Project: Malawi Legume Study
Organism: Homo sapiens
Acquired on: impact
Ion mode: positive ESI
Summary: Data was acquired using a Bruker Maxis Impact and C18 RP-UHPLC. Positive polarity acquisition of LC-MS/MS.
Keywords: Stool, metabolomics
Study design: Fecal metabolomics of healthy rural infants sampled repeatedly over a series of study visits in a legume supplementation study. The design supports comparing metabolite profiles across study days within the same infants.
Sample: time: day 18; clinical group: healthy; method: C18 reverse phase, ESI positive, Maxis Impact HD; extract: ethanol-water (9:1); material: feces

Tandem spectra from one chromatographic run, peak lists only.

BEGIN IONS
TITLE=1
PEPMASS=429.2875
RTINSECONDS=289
113.096 100
136.065 56
136.931 67
137.009 50
154.929 40
159.115 40
171.119 62
191.107 46
194.115 50
220.125 73
224.037 56
237.121 54
250.985 60
255.210 73
271.021 54
279.006 40
281.829 65
307.157 44
319.035 40
337.257 42
340.083 65
371.089 40
374.778 58
379.077 48
387.459 58
405.081 46
411.306 52
412.258 48
END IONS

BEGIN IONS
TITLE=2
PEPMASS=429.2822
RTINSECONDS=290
119.086 7
121.099 10
127.035 9
171.110 7
173.133 7
178.012 14
194.045 9
204.061 8
211.151 9
212.028 7
219.993 7
227.181 13
281.196 7
291.184 9
301.226 10
305.212 14
311.082 9
330.973 14
346.840 8
349.029 8
375.857 7
399.395 9
403.861 9
405.062 10
409.447 10
413.304 17
414.304 12
429.279 100
END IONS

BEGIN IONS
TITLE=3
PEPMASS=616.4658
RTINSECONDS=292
115.075 28
150.191 32
154.993 33
155.104 30
186.965 34
243.152 29
245.941 69
246.918 62
247.933 53
263.880 28
265.995 28
285.067 30
289.932 38
311.953 36
313.147 54
315.167 58
333.992 31
337.101 64
339.188 31
349.965 42
455.969 33
477.981 67
512.996 30
529.034 32
540.005 64
596.107 28
599.434 79
616.473 100
END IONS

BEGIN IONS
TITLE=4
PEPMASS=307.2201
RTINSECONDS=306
95.084 3
133.103 5
153.055 4
159.006 9
174.950 5
224.909 3
228.999 4
233.081 3
236.900 3
243.047 5
265.029 3
273.881 3
277.150 4
278.945 5
279.215 5
284.035 3
284.172 4
288.031 4
288.208 4
288.283 4
305.137 4
305.189 6
307.223 100
END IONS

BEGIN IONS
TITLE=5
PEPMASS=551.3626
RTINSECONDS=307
124.070 7
136.112 30
138.094 8
162.095 7
164.071 7
171.025 7
180.103 100
181.098 12
229.088 7
251.186 7
259.181 39
268.923 7
282.042 7
303.182 8
305.190 31
306.186 13
337.108 7
395.295 7
433.910 8
439.276 8
449.190 7
457.982 7
464.989 8
508.520 7
519.962 7
529.575 10
543.143 8
549.356 7
END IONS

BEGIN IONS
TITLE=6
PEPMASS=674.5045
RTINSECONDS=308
91.070 20
117.093 87
175.140 19
176.127 19
183.080 22
225.105 25
233.177 46
251.088 22
271.148 19
325.948 31
354.384 26
355.181 20
365.135 19
383.048 20
410.250 23
433.942 18
439.167 20
463.180 18
516.899 18
538.941 28
591.683 23
597.427 25
609.244 21
613.524 19
627.299 18
654.396 22
658.155 20
674.514 100
END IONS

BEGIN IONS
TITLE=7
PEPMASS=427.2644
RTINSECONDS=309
82.071 7
83.088 9
95.077 5
97.100 6
99.115 8
119.087 9
181.159 5
199.077 8
211.211 6
213.156 5
235.064 5
243.092 5
266.247 6
269.190 5
270.104 5
276.898 8
285.243 100
286.248 25
288.259 7
307.952 9
310.710 9
328.980 8
334.708 7
357.233 7
364.968 8
367.244 7
386.832 7
425.256 7
END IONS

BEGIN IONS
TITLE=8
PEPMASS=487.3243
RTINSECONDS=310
135.081 6
136.004 7
162.109 6
169.962 7
175.078 6
177.010 8
192.081 7
215.109 7
221.100 7
230.906 7
251.018 7
261.023 7
288.991 7
323.019 6
329.894 5
337.090 6
339.189 7
360.434 8
370.947 5
383.097 6
434.253 8
435.191 7
442.203 8
446.343 6
448.008 6
448.258 7
485.335 11
487.327 100
END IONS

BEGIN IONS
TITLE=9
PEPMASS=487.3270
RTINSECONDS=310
121.061 5
127.863 8
162.115 13
174.032 9
176.125 8
189.052 6
191.078 5
229.106 7
240.084 6
252.019 6
253.949 5
257.144 5
315.258 8
324.160 7
373.425 6
409.312 9
418.882 6
418.943 6
433.981 6
441.491 7
447.071 8
471.334 14
477.139 8
485.147 8
485.268 17
485.353 8
485.789 8
487.321 100
END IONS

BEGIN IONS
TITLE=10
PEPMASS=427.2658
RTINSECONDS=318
194.208 5
216.065 4
254.242 16
285.243 100
286.248 25
360.231 5
365.212 4
408.252 24
409.253 6
427.264 12
END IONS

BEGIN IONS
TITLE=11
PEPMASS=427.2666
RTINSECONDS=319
79.054 4
95.085 7
134.923 4
139.112 4
154.963 5
211.205 5
216.062 7
237.923 5
254.252 10
285.245 100
286.246 12
287.248 7
287.270 6
365.209 16
408.255 13
409.241 5
END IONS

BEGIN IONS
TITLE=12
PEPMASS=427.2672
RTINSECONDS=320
85.099 6
86.095 5
87.082 5
133.099 7
140.069 7
153.092 5
169.099 5
172.953 5
177.050 7
211.202 6
212.060 5
215.145 8
219.167 6
253.186 5
254.248 10
285.201 10
285.244 100
286.246 22
287.253 11
293.148 5
330.167 5
332.045 8
356.694 7
371.199 5
394.173 6
408.209 7
408.254 25
416.217 6
END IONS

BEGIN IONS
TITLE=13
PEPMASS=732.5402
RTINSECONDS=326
117.091 36
136.918 15
175.130 24
203.995 14
206.028 14
249.000 14
261.131 18
293.179 17
305.379 16
333.018 14
347.103 14
349.252 18
359.158 14
394.890 16
465.348 32
488.568 15
547.734 14
562.898 16
564.912 16
566.088 14
580.868 17
604.145 19
609.097 15
609.381 15
613.774 16
715.517 25
731.016 15
732.545 100
END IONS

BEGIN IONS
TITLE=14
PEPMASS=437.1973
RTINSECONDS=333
83.085 4
95.086 8
111.114 5
154.945 6
155.012 5
165.066 4
201.012 5
216.070 4
220.041 4
268.189 4
268.263 14
288.958 5
299.262 100
300.281 5
300.331 4
326.306 5
337.168 4
379.220 6
413.127 4
416.345 7
422.281 15
423.767 4
435.114 4
437.196 44
END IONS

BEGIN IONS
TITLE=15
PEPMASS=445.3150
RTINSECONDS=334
110.068 7
117.997 7
118.922 13
136.933 7
149.063 12
155.001 8
171.979 9
207.140 9
258.131 6
270.267 6
280.270 7
291.017 10
301.269 19
304.144 6
310.053 12
318.811 6
334.837 9
337.113 6
337.969 9
339.218 6
365.819 6
369.227 6
383.210 7
392.042 9
419.192 6
443.118 6
443.279 8
445.315 100
END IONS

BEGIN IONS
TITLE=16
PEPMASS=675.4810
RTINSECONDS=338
107.075 6
175.095 7
177.023 10
233.957 6
235.017 5
289.222 5
294.088 4
327.153 4
346.227 5
349.238 100
350.158 4
350.236 11
356.350 5
371.094 5
427.796 5
453.098 4
492.509 6
495.144 5
501.143 5
515.256 4
546.306 4
546.494 4
569.164 5
577.246 5
637.622 5
639.385 6
645.484 5
672.656 4
END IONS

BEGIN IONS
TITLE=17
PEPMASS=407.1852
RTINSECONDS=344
103.979 5
132.067 7
140.996 5
172.027 8
174.008 5
177.081 7
194.992 7
201.081 6
201.110 7
207.062 11
220.049 6
229.138 7
256.269 5
268.208 5
310.966 7
313.151 5
320.923 5
336.224 5
337.162 7
339.220 8
350.147 6
358.104 5
362.747 8
379.375 10
380.763 6
387.201 8
387.229 7
407.184 100
END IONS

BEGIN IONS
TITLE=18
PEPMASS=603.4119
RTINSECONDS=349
110.062 8
123.049 8
158.905 9
181.109 9
207.051 8
229.106 11
243.056 8
254.855 7
274.205 8
281.127 9
290.151 8
325.048 8
330.100 10
341.312 14
398.292 8
422.656 8
433.233 12
445.173 8
453.191 8
476.929 10
498.909 7
509.075 8
539.236 8
539.268 15
557.291 10
565.329 7
583.323 8
603.409 100
END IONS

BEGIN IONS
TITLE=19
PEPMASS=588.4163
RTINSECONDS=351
122.059 16
123.063 13
158.081 41
164.918 8
176.094 18
177.101 11
210.896 9
211.122 13
220.041 12
286.870 11
303.047 12
307.121 9
313.271 63
314.277 17
327.018 8
343.169 10
363.182 9
454.302 8
514.295 23
532.258 17
532.304 61
533.335 11
534.322 13
536.170 10
555.047 11
586.273 11
586.329 45
588.413 100
END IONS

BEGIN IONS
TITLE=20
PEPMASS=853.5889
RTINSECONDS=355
86.096 3
115.072 4
154.018 3
184.071 4
281.988 3
285.064 3
331.216 5
337.208 3
419.186 3
420.065 5
441.303 3
446.272 3
451.470 4
465.145 3
466.328 3
504.660 4
536.731 4
646.355 7
689.211 3
690.020 4
714.992 4
737.027 4
749.327 5
779.967 4
818.020 5
822.458 4
849.651 4
853.580 100
END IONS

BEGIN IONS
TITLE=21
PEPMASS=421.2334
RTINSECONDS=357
105.030 5
135.119 12
144.062 5
158.102 5
161.098 5
167.037 5
178.098 6
200.820 5
221.058 12
245.933 7
252.267 24
264.893 7
285.108 10
286.109 5
300.920 5
303.069 6
321.139 15
321.219 5
325.783 6
335.654 5
337.210 5
355.217 7
362.176 5
375.106 5
380.664 5
386.696 5
418.784 5
419.182 100
END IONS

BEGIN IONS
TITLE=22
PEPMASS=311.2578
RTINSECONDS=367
81.070 6
83.088 5
85.095 5
91.052 5
93.072 5
95.085 12
97.029 7
97.103 8
111.118 5
129.072 4
131.025 9
134.086 7
135.121 11
136.119 6
137.097 4
144.991 5
151.145 6
200.017 5
205.038 8
219.902 8
289.156 5
309.129 5
311.255 100
END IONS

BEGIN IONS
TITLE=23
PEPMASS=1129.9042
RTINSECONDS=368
195.139 6
249.188 5
263.202 5
341.286 14
359.297 100
360.299 25
735.593 7
753.605 30
754.608 14
755.619 5
END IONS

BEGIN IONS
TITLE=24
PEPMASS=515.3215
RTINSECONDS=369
86.103 3
198.962 3
207.052 3
219.129 4
235.112 3
243.093 3
277.063 3
287.167 4
299.989 3
321.289 3
328.219 3
329.262 3
337.725 3
339.108 3
349.753 3
432.276 3
441.296 3
442.980 3
447.418 3
449.230 5
451.280 5
452.274 3
459.244 6
468.247 3
469.193 3
507.235 3
509.744 3
515.322 100
END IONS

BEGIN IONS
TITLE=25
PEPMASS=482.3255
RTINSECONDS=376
76.078 9
98.981 6
155.015 11
159.014 8
176.992 6
216.063 14
230.081 14
237.039 8
255.111 7
274.926 8
294.085 8
297.126 7
299.253 14
308.296 20
327.293 33
328.297 19
334.759 8
339.290 100
340.294 37
341.299 10
381.209 7
393.215 7
419.262 9
443.354 7
462.296 26
464.310 19
480.317 45
482.325 63
END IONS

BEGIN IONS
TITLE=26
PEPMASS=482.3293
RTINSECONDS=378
116.008 9
156.039 20
165.087 7
173.022 9
216.062 13
223.095 7
244.848 9
301.179 8
310.315 8
316.149 7
323.257 8
327.255 7
327.292 100
334.246 7
339.221 19
339.290 94
340.295 36
341.293 19
345.234 12
379.235 12
418.336 9
459.233 8
462.290 22
463.298 10
480.310 19
480.375 9
480.426 9
482.330 81
END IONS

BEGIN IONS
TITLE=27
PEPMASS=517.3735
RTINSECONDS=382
86.095 4
104.109 6
124.998 4
135.079 3
149.130 3
173.132 3
178.088 3
184.076 8
187.999 3
191.031 2
202.094 3
223.027 3
241.167 4
276.130 4
303.019 3
326.707 4
330.223 4
331.247 3
333.057 4
364.907 3
371.154 3
385.366 3
398.189 4
454.970 3
459.257 6
472.168 3
515.353 5
517.374 100
END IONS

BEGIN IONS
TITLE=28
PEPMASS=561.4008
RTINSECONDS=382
80.941 5
104.107 5
127.040 6
163.145 4
164.084 5
177.022 4
243.206 6
260.911 8
261.144 4
273.147 7
291.186 6
336.192 4
337.216 7
339.722 4
367.226 8
403.229 8
408.133 5
411.772 4
471.182 5
475.192 6
480.221 5
481.211 4
483.173 5
516.204 6
519.563 5
558.443 5
559.161 7
561.401 100
END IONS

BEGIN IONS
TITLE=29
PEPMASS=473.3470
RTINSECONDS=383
115.055 4
117.090 7
172.959 4
175.059 4
182.067 6
182.128 4
196.013 4
203.026 4
206.130 5
227.958 4
266.124 5
299.224 7
299.275 8
320.248 5
328.248 6
355.158 6
366.175 5
385.298 5
407.200 4
414.979 4
425.231 5
433.231 5
433.264 5
434.365 6
441.278 5
463.159 4
464.302 7
473.346 100
END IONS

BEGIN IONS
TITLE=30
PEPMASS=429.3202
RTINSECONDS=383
86.096 5
107.081 5
109.103 6
121.029 7
136.921 5
151.074 6
157.885 8
158.999 5
165.091 4
171.116 4
175.109 4
205.024 7
257.138 4
261.272 5
277.191 7
295.188 11
299.226 4
303.009 7
304.914 4
313.155 8
340.223 5
342.160 6
369.127 4
376.206 4
404.232 5
409.171 4
427.322 5
429.321 100
END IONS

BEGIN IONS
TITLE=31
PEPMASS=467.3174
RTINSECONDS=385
85.103 6
123.046 7
130.027 5
140.069 9
195.026 8
216.069 7
240.926 6
285.182 6
292.299 6
293.284 7
293.313 11
296.293 6
304.282 6
313.267 7
327.292 36
328.289 7
352.900 6
367.259 26
368.259 7
395.250 6
428.338 7
429.265 9
439.860 7
450.292 16
464.315 18
464.423 6
465.312 8
467.316 100
END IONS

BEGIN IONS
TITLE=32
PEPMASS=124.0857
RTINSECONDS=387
83.060 8
124.088 100
END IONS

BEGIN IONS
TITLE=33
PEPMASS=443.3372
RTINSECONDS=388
85.029 7
88.049 9
94.074 7
102.068 8
111.101 8
119.084 10
135.121 8
144.101 10
155.013 10
165.094 32
177.170 7
216.187 7
219.166 9
229.053 10
229.187 7
255.040 7
261.177 9
271.245 10
283.242 8
295.107 8
299.243 8
300.267 13
339.319 12
340.216 9
358.866 8
367.335 11
378.188 10
443.336 100
END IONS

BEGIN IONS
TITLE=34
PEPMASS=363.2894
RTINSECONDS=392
120.087 10
147.067 7
154.169 7
156.074 6
175.098 5
179.057 4
185.144 4
186.110 7
211.062 5
226.955 6
240.152 7
266.284 5
267.167 5
283.319 6
287.999 5
307.133 5
315.140 4
331.889 5
343.275 5
361.239 6
363.293 100
END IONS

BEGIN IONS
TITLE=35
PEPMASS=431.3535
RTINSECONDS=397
85.105 4
91.037 3
108.925 3
109.103 8
119.068 4
129.992 3
135.085 3
144.073 3
151.075 53
165.093 9
175.084 4
177.087 5
207.130 3
209.193 3
221.125 10
223.172 4
231.138 3
322.123 3
327.999 3
346.122 3
372.259 3
388.260 4
391.194 4
393.185 4
413.355 6
414.346 3
429.327 6
431.357 100
END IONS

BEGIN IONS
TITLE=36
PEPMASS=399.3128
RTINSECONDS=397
80.949 2
111.117 2
133.086 2
134.047 2
145.109 2
161.027 3
176.862 3
187.089 2
197.015 2
237.184 2
247.177 2
265.205 3
278.921 4
283.263 3
317.202 3
327.251 2
328.267 2
336.156 2
339.119 2
339.265 3
345.102 2
348.749 4
367.201 2
379.302 2
385.304 2
386.770 3
387.012 4
399.309 100
END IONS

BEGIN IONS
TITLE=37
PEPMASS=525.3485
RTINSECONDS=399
88.039 5
104.109 7
107.971 7
155.012 4
173.024 5
184.073 14
185.078 6
229.085 7
233.180 6
237.109 5
273.189 4
283.174 6
297.704 5
331.220 6
341.301 13
342.307 5
351.364 5
355.312 5
372.981 7
388.866 7
413.279 4
440.973 5
476.013 4
508.286 5
509.410 6
510.410 6
523.113 6
525.349 100
END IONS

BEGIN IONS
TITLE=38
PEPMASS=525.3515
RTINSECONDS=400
88.039 15
128.951 5
133.087 14
142.034 7
155.012 6
155.998 5
163.012 6
184.072 5
210.044 7
234.085 9
263.922 6
264.271 5
305.134 7
327.198 12
340.289 6
341.307 34
341.382 6
387.250 5
441.225 6
458.489 5
461.243 7
464.237 6
491.265 6
505.397 8
509.396 8
522.315 7
523.363 14
525.353 100
END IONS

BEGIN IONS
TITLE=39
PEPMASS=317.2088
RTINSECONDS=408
83.084 14
84.089 13
95.084 12
97.100 5
99.081 7
142.109 9
149.061 57
150.065 7
151.160 7
183.015 6
228.226 10
250.890 5
255.233 7
285.018 8
301.154 6
303.185 4
307.241 7
315.163 5
315.224 5
315.310 5
317.213 100
END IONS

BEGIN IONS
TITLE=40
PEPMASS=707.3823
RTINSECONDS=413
183.144 7
184.074 100
185.066 7
214.989 7
308.294 8
316.912 8
318.240 11
322.903 10
329.028 8
332.248 8
337.105 74
338.057 8
338.110 27
393.266 35
417.164 7
430.335 9
431.910 7
441.323 7
462.892 7
495.334 8
551.193 11
566.548 10
591.397 7
600.220 8
662.047 9
673.189 9
704.584 18
705.591 9
END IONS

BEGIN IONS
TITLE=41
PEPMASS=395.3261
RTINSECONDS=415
97.962 4
109.103 6
135.097 8
137.071 6
151.089 8
187.151 5
205.072 4
249.106 4
249.984 5
264.282 4
266.145 7
286.189 5
288.837 5
291.286 6
293.134 5
298.863 5
303.182 6
307.316 15
320.340 7
334.295 6
335.314 7
347.303 13
359.298 6
377.322 5
378.327 8
393.264 40
393.346 4
395.331 100
END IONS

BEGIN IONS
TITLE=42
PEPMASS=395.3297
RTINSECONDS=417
109.098 6
111.115 9
122.025 6
135.089 6
136.096 8
137.075 11
137.143 14
149.135 6
151.090 8
191.170 7
208.934 8
263.194 7
265.135 11
266.321 7
307.317 6
319.071 6
330.275 6
335.305 31
337.101 6
347.323 7
348.305 8
360.309 8
377.336 10
378.333 8
379.293 10
393.193 8
393.265 9
395.324 100
END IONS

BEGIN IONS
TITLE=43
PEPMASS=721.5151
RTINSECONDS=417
129.099 6
164.097 5
210.969 4
226.943 7
245.048 7
264.272 7
290.922 5
310.300 4
313.283 9
364.808 4
413.153 4
415.219 5
417.267 5
457.011 7
465.177 5
472.297 4
495.334 6
508.283 5
508.999 8
528.994 4
583.303 6
621.295 5
632.998 6
677.835 6
700.121 4
718.320 4
719.547 10
721.508 100
END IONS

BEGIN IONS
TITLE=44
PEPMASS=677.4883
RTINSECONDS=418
125.097 6
146.972 7
158.957 6
189.010 7
195.112 7
270.319 7
298.992 10
321.147 7
367.253 10
376.107 7
403.135 13
409.239 7
425.872 8
435.930 7
442.930 7
457.882 6
468.085 7
472.186 6
479.236 9
537.494 11
538.518 10
539.512 10
572.982 7
594.603 8
601.313 12
612.984 9
614.925 7
677.483 100
END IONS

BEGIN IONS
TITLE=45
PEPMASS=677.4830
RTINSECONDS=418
95.084 7
154.822 5
170.975 5
177.022 4
182.084 4
203.130 5
236.051 7
239.089 6
251.992 5
255.031 7
279.055 6
317.211 5
339.024 4
365.131 5
395.118 6
395.253 6
431.355 5
439.243 10
441.142 6
472.822 6
502.948 6
539.488 4
559.246 5
657.281 5
668.446 7
671.086 5
674.378 4
677.485 100
END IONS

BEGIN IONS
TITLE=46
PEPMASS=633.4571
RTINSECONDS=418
130.087 4
152.916 4
176.034 4
226.966 6
257.995 5
266.048 6
274.105 5
277.220 6
292.109 7
310.838 4
317.209 4
369.350 7
373.875 6
468.788 4
504.274 5
530.254 8
576.233 5
576.334 4
590.357 4
592.370 4
595.303 5
600.310 4
610.877 4
616.926 4
619.313 4
630.419 4
631.486 5
633.461 100
END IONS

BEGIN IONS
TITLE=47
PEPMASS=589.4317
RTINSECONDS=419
122.063 5
133.086 4
172.119 3
192.098 4
205.066 7
211.116 5
213.172 4
224.076 5
270.313 4
274.933 6
291.219 4
311.115 4
318.217 4
331.218 5
343.165 13
344.156 6
380.950 4
383.008 5
393.125 6
425.088 3
484.174 5
493.002 3
508.946 4
541.896 5
550.214 6
587.345 9
587.542 5
589.431 100
END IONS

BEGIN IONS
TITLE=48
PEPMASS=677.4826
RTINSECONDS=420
81.069 9
98.986 10
171.087 8
197.136 9
238.050 11
311.120 7
315.947 7
337.075 8
337.104 8
369.278 9
372.871 9
379.348 11
385.151 10
391.339 8
426.513 8
460.283 7
498.250 8
504.298 7
536.548 9
537.498 16
567.304 9
599.229 7
611.917 7
612.915 7
619.351 7
674.515 13
675.914 8
677.493 100
END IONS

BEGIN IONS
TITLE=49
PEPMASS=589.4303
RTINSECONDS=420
122.051 4
123.076 4
140.074 3
145.112 4
185.047 3
192.150 3
212.070 3
242.041 3
271.138 3
285.158 4
294.956 3
327.262 3
337.104 3
343.166 11
344.174 4
348.887 5
371.228 3
407.702 3
419.154 4
452.457 5
454.180 3
478.303 3
513.334 3
529.177 6
560.910 4
569.350 4
587.563 3
589.429 100
END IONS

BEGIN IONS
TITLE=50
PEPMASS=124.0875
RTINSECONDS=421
83.062 13
108.052 4
124.088 100
END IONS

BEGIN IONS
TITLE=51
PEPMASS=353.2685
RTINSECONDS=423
83.083 5
90.978 3
97.102 5
109.105 3
110.989 7
113.131 4
114.954 3
125.028 4
132.108 7
135.118 4
158.965 8
196.043 7
209.076 5
223.094 4
234.016 3
235.091 5
240.241 3
243.140 4
255.227 4
267.122 3
287.184 3
331.301 4
351.136 4
351.290 6
353.273 100
END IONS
